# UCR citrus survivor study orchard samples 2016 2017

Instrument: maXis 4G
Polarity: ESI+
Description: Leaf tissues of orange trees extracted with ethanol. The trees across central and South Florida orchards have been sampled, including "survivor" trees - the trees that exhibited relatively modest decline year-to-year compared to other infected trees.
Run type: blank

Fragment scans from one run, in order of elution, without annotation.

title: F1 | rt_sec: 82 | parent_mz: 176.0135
Peak m/z	I(rel)
176.011	100
136.010	55
123.039	46
158.993	43
124.996	38
156.959	38
150.010	36
148.973	32
169.921	29
149.161	26
152.024	22

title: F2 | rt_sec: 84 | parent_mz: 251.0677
Peak m/z	I(rel)
251.068	100
234.951	22
238.973	15
165.041	13
137.003	11
202.953	10
209.944	10
216.940	10
236.018	10
194.990	8
226.988	6
248.005	6
174.985	5

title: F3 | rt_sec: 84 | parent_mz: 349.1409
Peak m/z	I(rel)
349.145	100
117.958	19
296.921	17
273.886	12
252.069	11
338.888	11
276.935	10
216.962	9
315.903	9
170.960	9
319.069	8
320.898	7
214.058	7
337.913	7
166.046	6
260.013	6
297.818	5
302.892	5

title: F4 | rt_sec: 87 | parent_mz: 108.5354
Peak m/z	I(rel)
96.013	100
87.004	72
95.012	56
99.012	50

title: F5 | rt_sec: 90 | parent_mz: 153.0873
Peak m/z	I(rel)
153.086	100
123.025	23
131.981	12
109.100	8
148.024	6
100.990	5
141.954	4

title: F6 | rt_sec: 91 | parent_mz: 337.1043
Peak m/z	I(rel)
337.102	100
312.933	24
294.934	10
304.922	9
315.113	8
285.015	8
297.906	7
320.857	7
296.782	6
306.176	6
106.033	5
209.054	5
163.063	5
268.950	5
314.928	5
293.931	4
313.925	4
327.957	4
287.902	4
300.988	4
317.942	4
159.026	3

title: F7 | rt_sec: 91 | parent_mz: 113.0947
Peak m/z	I(rel)
113.094	100
95.085	13
95.071	12
90.948	5

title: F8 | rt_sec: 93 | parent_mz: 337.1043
Peak m/z	I(rel)
337.106	100
312.928	11
314.917	6
200.195	6
326.906	5
294.912	5
259.908	5
327.804	4
238.922	4
278.896	4
110.069	4
308.904	4
276.898	3
330.891	3
333.404	3
283.117	3
335.151	3
189.900	3
242.920	2

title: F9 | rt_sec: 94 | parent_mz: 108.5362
Peak m/z	I(rel)
98.511	100
87.004	30
96.012	18
105.532	12
95.511	8
98.012	7

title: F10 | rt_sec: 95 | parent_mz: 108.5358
Peak m/z	I(rel)
98.512	100
87.003	54
96.010	26
105.018	10
95.819	9
88.563	9
97.512	7

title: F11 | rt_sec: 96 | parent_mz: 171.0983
Peak m/z	I(rel)
171.098	100
148.018	17
150.010	13
155.069	7
133.980	5
130.004	5
78.995	4
165.071	4
113.946	4
84.958	3
111.084	3
154.965	3
165.038	3
111.064	2
167.954	2

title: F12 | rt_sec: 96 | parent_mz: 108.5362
Peak m/z	I(rel)
96.010	100
87.005	83
95.011	36
92.054	28
107.035	27
